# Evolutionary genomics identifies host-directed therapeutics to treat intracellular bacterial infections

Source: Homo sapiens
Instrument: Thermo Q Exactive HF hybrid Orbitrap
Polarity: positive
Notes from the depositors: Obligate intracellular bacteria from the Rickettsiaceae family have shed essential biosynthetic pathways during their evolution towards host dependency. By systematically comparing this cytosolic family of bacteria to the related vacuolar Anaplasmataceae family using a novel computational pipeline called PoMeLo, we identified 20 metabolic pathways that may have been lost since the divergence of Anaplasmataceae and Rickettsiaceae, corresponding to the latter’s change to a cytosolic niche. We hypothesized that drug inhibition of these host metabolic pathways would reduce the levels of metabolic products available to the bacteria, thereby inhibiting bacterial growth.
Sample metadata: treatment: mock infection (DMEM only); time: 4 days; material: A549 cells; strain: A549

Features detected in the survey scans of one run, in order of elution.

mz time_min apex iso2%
1351.132 12.14 1.3e6 54
535.509 12.14 9.8e5 -
902.818 12.14 1.3e6 -
1119.048 12.14 9.9e5 -
879.820 12.14 9.9e5 -
1153.083 12.15 2.2e6 -
1139.067 12.15 2.1e6 -
1133.061 12.15 1.9e6 -
1011.952 12.15 1.2e6 -
1027.902 12.15 9.4e5 -
1127.067 12.16 8.6e6 -
1113.052 12.16 8.5e6 -
1107.048 12.16 2.3e6 81
338.342 12.16 1.0e6 -
260.738 12.16 8.9e5 -
998.947 12.17 9.6e6 -
960.935 12.17 4.8e6 -
1021.914 12.17 3.4e6 -
934.918 12.17 3.0e6 31
1093.028 12.17 1.9e6 -
254.234 12.17 1.5e6 -
904.832 12.17 1.5e6 -
254.243 12.17 1.2e6 -
254.485 12.17 1.0e6 -
1413.244 12.17 1.0e6 -
874.786 12.17 9.8e5 -
254.494 12.17 9.4e5 -
1061.019 12.17 1.1e7 25
1075.036 12.17 1.1e7 26
548.504 12.17 9.6e6 -
1095.000 12.17 9.2e6 -
1543.485 12.17 8.1e6 68
780.759 12.17 3.8e6 17
986.952 12.17 2.2e6 -
995.898 12.17 1.9e6 -
965.931 12.17 1.7e6 -
850.786 12.17 1.4e6 -
1135.074 12.17 1.3e6 -
475.415 12.17 1.2e6 -
1062.974 12.17 1.0e6 -
